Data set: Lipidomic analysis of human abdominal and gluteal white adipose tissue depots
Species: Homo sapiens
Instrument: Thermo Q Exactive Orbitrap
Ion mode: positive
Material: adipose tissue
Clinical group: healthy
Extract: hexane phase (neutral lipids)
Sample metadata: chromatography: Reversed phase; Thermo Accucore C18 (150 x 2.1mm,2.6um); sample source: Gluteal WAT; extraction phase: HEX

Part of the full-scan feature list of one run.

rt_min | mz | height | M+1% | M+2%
14.97 | 839.6749 | 5.6e5 | 50 | -
14.97 | 634.6147 | 2.2e5 | - | -
14.97 | 514.3769 | 8.3e4 | - | -
14.97 | 315.2537 | 7.3e4 | - | -
15.01 | 834.7200 | 5.5e5 | 64 | -
15.01 | 281.2118 | 8.5e4 | - | -
15.01 | 915.7065 | 8.5e4 | - | -
15.06 | 808.7037 | 2.9e5 | 62 | -
15.06 | 813.6589 | 2.9e5 | 48 | -
15.06 | 446.8889 | 9.4e4 | - | -
15.06 | 424.2035 | 7.0e4 | - | -
15.10 | 619.5287 | 5.5e5 | 40 | -
15.10 | 614.5727 | 2.4e5 | - | -
15.10 | 909.7205 | 1.3e5 | - | -
15.10 | 731.5500 | 1.3e5 | - | -
15.10 | 552.1981 | 8.6e4 | - | -
15.10 | 644.4953 | 8.5e4 | - | -
15.10 | 696.5790 | 7.7e4 | - | -
15.15 | 860.7356 | 7.5e5 | 53 | -
15.15 | 865.6908 | 6.3e5 | 55 | -
15.15 | 904.7620 | 2.6e5 | 76 | -
15.15 | 878.7461 | 1.2e5 | - | -
15.15 | 593.9454 | 9.4e4 | - | -
15.15 | 454.2938 | 8.5e4 | - | -
15.15 | 881.6637 | 8.1e4 | - | -
15.19 | 648.6304 | 3.5e5 | - | -
15.19 | 685.6119 | 1.2e5 | - | -
15.19 | 270.2797 | 7.1e4 | - | -
15.24 | 755.5603 | 7.9e5 | 52 | 17
15.24 | 748.6457 | 1.2e5 | - | -
15.24 | 879.7464 | 1.1e5 | - | -
15.24 | 549.4899 | 8.2e4 | - | -
15.28 | 729.5455 | 9.5e5 | 46 | -
15.28 | 781.5765 | 3.6e5 | - | -
15.28 | 789.6801 | 1.4e5 | - | -
15.28 | 259.1911 | 8.9e4 | - | -
15.32 | 628.6018 | 9.7e5 | 40 | -
15.32 | 930.7771 | 2.6e5 | 57 | -
15.32 | 585.5298 | 7.9e4 | - | -
15.37 | 703.5296 | 6.1e5 | 51 | -
15.37 | 794.6880 | 2.0e5 | 55 | -
15.37 | 799.6429 | 1.9e5 | - | -
15.37 | 651.8680 | 1.2e5 | - | -
15.37 | 641.8391 | 1.2e5 | - | -
15.37 | 528.4262 | 9.0e4 | - | -
15.37 | 432.3329 | 8.6e4 | - | -
15.37 | 651.3365 | 8.3e4 | - | -
15.41 | 912.7672 | 5.2e5 | 62 | -
15.41 | 917.7227 | 4.9e5 | - | -
15.41 | 442.3024 | 1.2e5 | - | -
15.41 | 268.1994 | 9.5e4 | - | -
15.41 | 571.4612 | 9.4e4 | - | -
15.41 | 644.4952 | 9.0e4 | - | -
15.46 | 791.6179 | 1.2e6 | 56 | 14
15.46 | 696.6150 | 5.4e5 | 46 | -
15.46 | 807.5918 | 3.3e5 | 50 | -
15.46 | 342.3738 | 1.0e5 | - | -
15.46 | 709.8264 | 9.2e4 | - | -
15.46 | 446.8890 | 8.2e4 | - | -
15.50 | 701.5708 | 3.3e5 | 52 | -
15.50 | 379.9173 | 2.9e5 | - | -
15.50 | 299.1107 | 2.4e5 | - | -
15.50 | 437.8761 | 2.4e5 | - | -
15.50 | 768.6722 | 1.3e5 | - | -
15.50 | 270.2150 | 9.9e4 | - | -
15.50 | 432.2815 | 8.0e4 | - | -
15.50 | 469.3940 | 7.9e4 | - | -
15.55 | 886.7509 | 7.8e5 | 63 | -
15.55 | 335.1259 | 7.8e5 | - | -
15.55 | 891.7068 | 7.5e5 | 62 | -
15.55 | 782.5812 | 2.5e5 | - | -
15.55 | 675.5549 | 2.0e5 | - | -
15.55 | 836.6786 | 1.8e5 | 56 | -
15.55 | 773.6265 | 1.2e5 | - | -
15.55 | 289.2744 | 8.4e4 | - | -
15.59 | 784.6464 | 3.4e5 | 63 | -
15.59 | 789.6016 | 3.1e5 | - | -
15.59 | 415.2734 | 1.9e5 | - | -
15.59 | 841.6340 | 1.5e5 | - | -
15.59 | 907.6798 | 1.2e5 | - | -
15.59 | 853.7297 | 1.0e5 | - | -
15.59 | 909.7950 | 8.9e4 | - | -
15.59 | 333.3005 | 7.6e4 | - | -
15.64 | 648.6308 | 7.8e5 | 47 | -
15.64 | 622.6149 | 4.8e5 | 43 | -
15.64 | 644.5969 | 3.9e5 | - | -
15.64 | 671.6179 | 2.6e5 | - | -
15.64 | 269.2269 | 1.9e5 | - | -
15.64 | 427.8474 | 1.0e5 | - | -
15.64 | 253.1804 | 7.2e4 | - | -
15.68 | 671.5678 | 1.1e5 | - | -
15.68 | 603.5355 | 8.8e4 | - | -
15.73 | 817.6335 | 8.6e5 | 57 | -
15.73 | 727.5865 | 3.9e5 | 52 | -
15.73 | 833.6072 | 2.5e5 | - | -
15.73 | 573.8512 | 1.5e5 | - | -
15.77 | 722.6306 | 6.0e5 | 45 | -
15.77 | 376.2702 | 7.5e4 | - | -
15.81 | 810.6624 | 4.7e5 | 53 | -
15.81 | 536.4389 | 3.8e5 | 47 | -
15.81 | 815.6180 | 3.4e5 | - | -
15.81 | 862.6941 | 1.5e5 | - | -
15.81 | 478.8449 | 1.4e5 | - | -
15.81 | 659.4834 | 1.4e5 | - | -
15.81 | 558.8582 | 1.0e5 | - | -
15.81 | 483.3425 | 9.1e4 | - | -
15.81 | 385.1548 | 8.3e4 | - | -
15.81 | 385.2107 | 8.2e4 | - | -
15.86 | 336.1293 | 1.7e5 | - | -
15.86 | 349.0608 | 1.1e5 | - | -
15.86 | 515.4144 | 8.3e4 | - | -
15.90 | 775.6654 | 1.4e5 | - | -
15.90 | 269.2481 | 1.1e5 | - | -
15.90 | 284.9107 | 9.4e4 | - | -
15.90 | 848.7355 | 9.1e4 | - | -
15.99 | 620.6352 | 9.0e5 | 47 | -
15.99 | 838.7486 | 8.2e5 | 54 | 16
15.99 | 843.7037 | 5.9e5 | 57 | -
15.99 | 748.6462 | 4.2e5 | 47 | -
15.99 | 642.6176 | 3.4e5 | - | -
15.99 | 918.7258 | 3.1e5 | - | -
15.99 | 753.6024 | 2.9e5 | 43 | -
15.99 | 810.7184 | 2.8e5 | 47 | -
15.99 | 815.6744 | 2.2e5 | 47 | -
15.99 | 425.2157 | 2.1e5 | - | -
15.99 | 536.1668 | 1.2e5 | - | -
15.99 | 342.8693 | 9.5e4 | - | -
16.04 | 774.6616 | 2.7e5 | - | -
16.04 | 943.7382 | 1.7e5 | - | -
16.04 | 779.6176 | 1.5e5 | - | -
16.04 | 486.3800 | 8.6e4 | - | -
16.08 | 980.2794 | 1.1e6 | 90 | 96
16.08 | 311.9296 | 1.6e5 | - | -
16.13 | 467.4103 | 2.1e5 | - | -
16.13 | 874.7504 | 1.9e5 | - | -
16.13 | 257.1905 | 1.2e5 | - | -
16.13 | 880.7566 | 1.2e5 | - | -
16.13 | 420.3196 | 1.0e5 | - | -
16.17 | 812.6778 | 1.3e6 | 56 | -
16.17 | 705.5441 | 1.0e6 | 46 | -
16.17 | 519.4415 | 2.0e5 | - | -
16.17 | 834.6113 | 1.4e5 | - | -
16.17 | 937.7533 | 1.4e5 | - | -
16.17 | 521.4580 | 1.2e5 | - | -
16.21 | 883.6792 | 4.6e5 | 73 | -
16.21 | 932.7913 | 4.3e5 | 61 | -
16.21 | 800.6777 | 2.5e5 | - | -
16.21 | 365.1062 | 2.1e5 | - | -
16.21 | 736.7150 | 2.0e5 | 56 | -
16.21 | 835.6048 | 1.7e5 | - | -
16.21 | 736.5913 | 1.5e5 | - | -
16.21 | 882.7641 | 1.2e5 | - | -
16.21 | 373.2956 | 1.1e5 | - | -
16.26 | 935.7104 | 4.4e5 | 56 | -
16.26 | 636.6298 | 2.5e5 | - | -
16.26 | 283.2637 | 2.4e5 | - | -
16.26 | 583.8804 | 1.9e5 | - | -
16.26 | 674.4125 | 1.3e5 | - | -
16.26 | 358.1511 | 1.3e5 | - | -
16.26 | 741.5322 | 1.1e5 | - | -
16.31 | 906.7753 | 4.2e5 | 58 | -
16.31 | 529.4622 | 2.0e5 | - | -
16.31 | 938.7835 | 1.8e5 | - | -
16.31 | 944.7407 | 1.3e5 | - | -
16.31 | 754.6545 | 1.3e5 | - | -
16.31 | 268.2123 | 1.2e5 | - | -
16.31 | 313.3664 | 1.1e5 | - | -
16.31 | 432.3326 | 1.0e5 | - | -
16.31 | 571.4611 | 1.0e5 | - | -
16.31 | 411.1198 | 1.0e5 | - | -
16.40 | 739.6611 | 1.2e6 | 21 | -
16.40 | 909.6948 | 6.5e5 | 60 | -
16.40 | 806.6870 | 2.4e5 | - | -
16.40 | 780.6711 | 2.3e5 | - | -
16.40 | 437.3630 | 1.8e5 | - | -
16.40 | 773.5459 | 1.5e5 | - | -
16.44 | 881.7609 | 2.2e5 | - | -
16.44 | 549.4886 | 1.6e5 | - | -
16.44 | 793.7072 | 1.2e5 | - | -
16.49 | 647.5599 | 2.3e5 | - | -
16.49 | 855.7446 | 1.6e5 | - | -
16.49 | 251.0006 | 1.4e5 | - | -
16.53 | 447.9050 | 3.7e5 | - | -
16.53 | 692.8361 | 1.6e5 | - | -
16.53 | 256.9625 | 1.5e5 | - | -
16.53 | 852.7613 | 1.4e5 | - | -
16.53 | 827.6979 | 1.3e5 | - | -
16.53 | 523.4729 | 1.3e5 | - | -
16.58 | 843.6488 | 1.1e6 | 55 | -
16.58 | 859.6228 | 2.9e5 | 64 | 73
16.58 | 634.8774 | 2.1e5 | - | -
16.58 | 857.6640 | 2.0e5 | - | -
16.58 | 851.7532 | 1.6e5 | - | -
16.58 | 275.2587 | 1.3e5 | - | -
16.58 | 416.3740 | 1.3e5 | - | -
16.58 | 298.2460 | 1.2e5 | - | -
16.58 | 490.8703 | 1.2e5 | - | -
16.58 | 753.6438 | 1.2e5 | - | -
16.62 | 843.7289 | 1.3e6 | 27 | -
16.62 | 656.6325 | 5.3e5 | 52 | -
16.62 | 488.8736 | 3.7e5 | - | -
16.62 | 832.7029 | 3.0e5 | 45 | -
16.62 | 930.8148 | 2.5e5 | - | -
16.62 | 549.5083 | 1.2e5 | - | -
16.62 | 412.8540 | 1.2e5 | - | -
16.62 | 507.1389 | 1.0e5 | - | -
16.67 | 890.7251 | 1.1e6 | 66 | -
16.67 | 425.1354 | 2.2e5 | - | -
16.67 | 422.8826 | 1.8e5 | - | -
16.67 | 461.3283 | 1.4e5 | - | -
16.71 | 895.6804 | 6.2e5 | 72 | -
16.71 | 833.6069 | 4.7e5 | 57 | -
16.71 | 885.6383 | 4.6e5 | 52 | 57
16.71 | 902.7812 | 3.3e5 | 65 | -
16.71 | 907.7372 | 2.6e5 | - | -
16.71 | 540.4701 | 2.5e5 | - | -
16.71 | 911.6534 | 2.2e5 | - | -
16.71 | 855.7048 | 1.8e5 | - | -
16.71 | 296.2308 | 1.4e5 | - | -
16.71 | 368.8833 | 1.2e5 | - | -
16.76 | 430.9147 | 9.1e5 | - | -
16.76 | 881.7197 | 3.5e5 | - | -
16.76 | 745.5752 | 2.6e5 | - | -
16.76 | 556.8613 | 2.5e5 | - | -
16.76 | 877.7686 | 2.3e5 | - | -
16.76 | 270.9782 | 2.2e5 | - | -
16.76 | 410.8571 | 1.7e5 | - | -
16.80 | 362.9269 | 8.2e5 | - | -
16.80 | 327.0786 | 8.1e5 | - | -
16.80 | 420.8858 | 5.0e5 | - | -
16.80 | 771.5912 | 3.2e5 | - | -
16.80 | 565.6038 | 2.7e5 | - | -
16.80 | 515.8929 | 2.6e5 | - | -
16.80 | 966.7551 | 2.2e5 | - | -
16.80 | 493.3511 | 1.2e5 | - | -
16.85 | 698.6304 | 1.3e6 | 48 | 11
16.85 | 536.4388 | 7.6e5 | 46 | -
16.85 | 329.0056 | 7.2e5 | - | -
16.85 | 703.5860 | 6.7e5 | 45 | -
16.85 | 352.8981 | 4.0e5 | - | -
16.85 | 797.6072 | 3.0e5 | 50 | -
16.85 | 478.8447 | 1.3e5 | - | -
16.89 | 650.6460 | 5.6e5 | - | -
16.89 | 732.6177 | 5.6e5 | - | -
16.89 | 737.5749 | 4.3e5 | - | -
16.89 | 672.6278 | 4.0e5 | - | -
16.89 | 326.2330 | 1.2e5 | - | -
16.94 | 1054.2986 | 1.0e6 | 103 | 94
16.94 | 327.0086 | 7.8e5 | - | -
16.94 | 772.5927 | 1.6e5 | - | -
16.94 | 256.2638 | 1.2e5 | - | -
16.94 | 420.3194 | 1.2e5 | - | -
16.98 | 940.7968 | 3.6e5 | - | -
16.98 | 945.7526 | 2.9e5 | - | -
16.98 | 914.7281 | 2.6e5 | - | -
16.98 | 439.1512 | 1.8e5 | - | -
16.98 | 831.6491 | 1.6e5 | - | -
16.98 | 827.6975 | 1.5e5 | - | -
16.98 | 358.3682 | 1.2e5 | - | -
16.98 | 291.1958 | 1.2e5 | - | -
17.03 | 916.7405 | 1.4e6 | 59 | -
17.03 | 913.6677 | 1.1e6 | 66 | -
17.03 | 313.1439 | 8.2e5 | - | -
17.03 | 921.6956 | 6.6e5 | 65 | -
17.03 | 369.1257 | 5.0e5 | - | -
17.03 | 566.8900 | 3.6e5 | - | -
17.03 | 885.6937 | 3.3e5 | 53 | -
17.03 | 937.6695 | 2.0e5 | - | -
17.03 | 900.7633 | 1.9e5 | - | -
17.03 | 505.8645 | 1.8e5 | - | -
17.03 | 934.8063 | 1.5e5 | - | -
17.03 | 738.6251 | 1.5e5 | - | -
17.03 | 615.4562 | 1.3e5 | - | -
17.07 | 887.6535 | 1.2e6 | 60 | -
17.07 | 807.6485 | 1.1e6 | 53 | -
17.07 | 876.7660 | 4.5e5 | - | -
17.07 | 857.7608 | 2.2e5 | - | -
17.07 | 624.8487 | 2.0e5 | - | -
17.07 | 670.5628 | 1.1e5 | - | -
17.12 | 947.7100 | 7.5e5 | 69 | -
17.12 | 833.6648 | 6.1e5 | 56 | -
17.12 | 294.9395 | 3.2e5 | - | -
17.12 | 823.6232 | 2.3e5 | - | -
17.12 | 963.6820 | 2.1e5 | - | -
17.12 | 354.8951 | 1.4e5 | - | -
17.12 | 298.3474 | 1.3e5 | - | -
17.16 | 838.7486 | 1.3e6 | 53 | -
17.16 | 944.8268 | 9.9e5 | - | -
17.16 | 937.7248 | 9.6e5 | 58 | -
17.16 | 498.9024 | 5.5e5 | - | -
17.16 | 844.7074 | 4.0e5 | - | -
17.16 | 856.7034 | 2.4e5 | - | -
17.16 | 314.1473 | 1.8e5 | - | -
17.16 | 702.8647 | 1.7e5 | - | -
17.21 | 850.7507 | 3.5e5 | - | -
17.21 | 273.1678 | 3.5e5 | - | -
17.21 | 852.7088 | 3.4e5 | 64 | -
17.21 | 840.7681 | 3.1e5 | 67 | -
17.21 | 255.2324 | 1.6e5 | - | -
17.21 | 273.1854 | 1.6e5 | - | -
17.25 | 768.6928 | 9.6e5 | - | -
17.25 | 943.8151 | 3.2e5 | - | -
17.25 | 642.5324 | 1.6e5 | - | -
17.30 | 911.7109 | 1.2e6 | 76 | -
17.30 | 521.4575 | 1.2e6 | 34 | -
17.30 | 279.2324 | 6.2e5 | - | -
17.30 | 826.6901 | 5.3e5 | - | -
17.30 | 828.5935 | 3.1e5 | - | -
17.30 | 305.3037 | 2.9e5 | - | -
17.30 | 795.7212 | 2.6e5 | - | -
17.30 | 878.7295 | 2.3e5 | - | -
17.30 | 905.6086 | 2.2e5 | - | -
17.30 | 949.7836 | 2.0e5 | - | -
17.30 | 655.3360 | 1.4e5 | - | -
17.34 | 493.4258 | 1.2e6 | 30 | -
17.34 | 808.7038 | 7.8e5 | 62 | -
17.34 | 864.6408 | 7.5e5 | - | -
17.34 | 790.6327 | 7.1e5 | - | -
17.34 | 549.4890 | 5.4e5 | 35 | -
17.34 | 790.5945 | 4.9e5 | - | -
17.34 | 573.4893 | 4.3e5 | - | -
17.34 | 281.2480 | 3.1e5 | - | -
17.34 | 277.1288 | 1.7e5 | - | -
17.34 | 636.5577 | 1.6e5 | - | -
17.39 | 495.4418 | 9.4e5 | - | -
17.39 | 439.3789 | 6.3e5 | - | -
17.39 | 854.6091 | 4.2e5 | 59 | -
17.39 | 853.6089 | 3.7e5 | - | -
17.39 | 782.6859 | 3.1e5 | - | -
17.39 | 931.6221 | 2.8e5 | - | -
17.39 | 827.5906 | 2.8e5 | - | -
17.43 | 467.4102 | 1.4e6 | 32 | -
17.43 | 519.4416 | 1.2e6 | 36 | -
17.43 | 733.5753 | 1.0e6 | 46 | -
17.43 | 834.7181 | 9.7e5 | 59 | -
17.43 | 880.7386 | 8.3e5 | 52 | -
17.43 | 465.3946 | 7.4e5 | 35 | -
17.43 | 547.4727 | 7.2e5 | - | -
17.43 | 821.7282 | 5.9e5 | - | -
17.43 | 799.6853 | 5.2e5 | - | -
17.43 | 545.4580 | 5.1e5 | 37 | -
17.43 | 858.7197 | 3.4e5 | - | -
17.43 | 852.7648 | 2.7e5 | - | -
17.43 | 796.7310 | 1.9e5 | - | -
17.43 | 514.4106 | 1.8e5 | - | -
17.43 | 268.2121 | 1.7e5 | - | -
17.47 | 764.6045 | 1.1e6 | - | -
17.47 | 800.6778 | 9.7e5 | - | -
17.47 | 787.6099 | 9.5e5 | 31 | -
17.47 | 930.8123 | 8.6e5 | 72 | -
17.47 | 491.4104 | 8.5e5 | 25 | -
17.47 | 575.5046 | 6.1e5 | - | -
17.47 | 847.7500 | 4.6e5 | - | -
17.47 | 906.6415 | 4.0e5 | 73 | -
17.47 | 879.6225 | 3.9e5 | 89 | 67
17.47 | 601.5210 | 3.9e5 | - | -
17.47 | 599.5042 | 3.7e5 | - | -
17.47 | 936.7672 | 2.9e5 | 94 | -
17.47 | 935.7661 | 2.7e5 | - | -
17.47 | 285.2427 | 2.3e5 | - | -
17.47 | 460.3643 | 2.0e5 | - | -
17.52 | 889.6515 | 1.4e6 | 54 | -
17.52 | 906.8096 | 1.2e6 | 43 | -
17.52 | 829.7123 | 1.1e6 | - | -
17.52 | 749.5625 | 7.8e5 | 45 | -
17.52 | 932.8292 | 7.0e5 | 55 | -
17.52 | 947.7705 | 6.4e5 | 52 | -
17.52 | 816.6055 | 6.4e5 | - | -
17.52 | 523.4729 | 4.9e5 | - | -
17.52 | 816.8333 | 3.6e5 | - | -
17.52 | 880.7946 | 3.3e5 | 62 | -
17.52 | 957.6389 | 3.0e5 | - | -
17.56 | 286.2383 | 6.0e5 | - | -
17.56 | 1025.6236 | 2.3e5 | - | -
17.56 | 504.3907 | 1.9e5 | - | -
17.61 | 904.7952 | 1.4e6 | 57 | -
17.61 | 863.6918 | 9.1e5 | - | -
17.61 | 864.6966 | 8.6e5 | 46 | -
17.61 | 909.7514 | 8.2e5 | - | -
17.61 | 904.7407 | 3.5e5 | 84 | -
17.61 | 291.2535 | 2.2e5 | - | -
17.65 | 859.6811 | 4.4e5 | 53 | -
17.65 | 686.2020 | 2.1e5 | - | -
17.69 | 895.8116 | 6.7e5 | - | -
17.69 | 352.8979 | 3.3e5 | - | -
17.69 | 852.7147 | 2.7e5 | - | -
17.69 | 1009.6701 | 2.2e5 | - | -
17.69 | 261.2217 | 1.8e5 | - | -
17.69 | 518.4303 | 1.4e5 | - | -
17.74 | 842.6401 | 1.3e6 | 61 | -
17.74 | 1129.3160 | 1.1e6 | 97 | -
17.74 | 842.6576 | 9.4e5 | 58 | -
17.74 | 1128.3145 | 9.0e5 | - | -
17.74 | 902.8179 | 6.6e5 | - | -
17.74 | 842.6160 | 5.4e5 | 52 | -
17.74 | 942.8096 | 5.3e5 | - | -
17.74 | 942.6850 | 4.7e5 | - | -
17.74 | 423.1997 | 3.8e5 | - | -
17.74 | 932.6551 | 3.6e5 | - | -
17.74 | 419.2473 | 3.2e5 | - | -
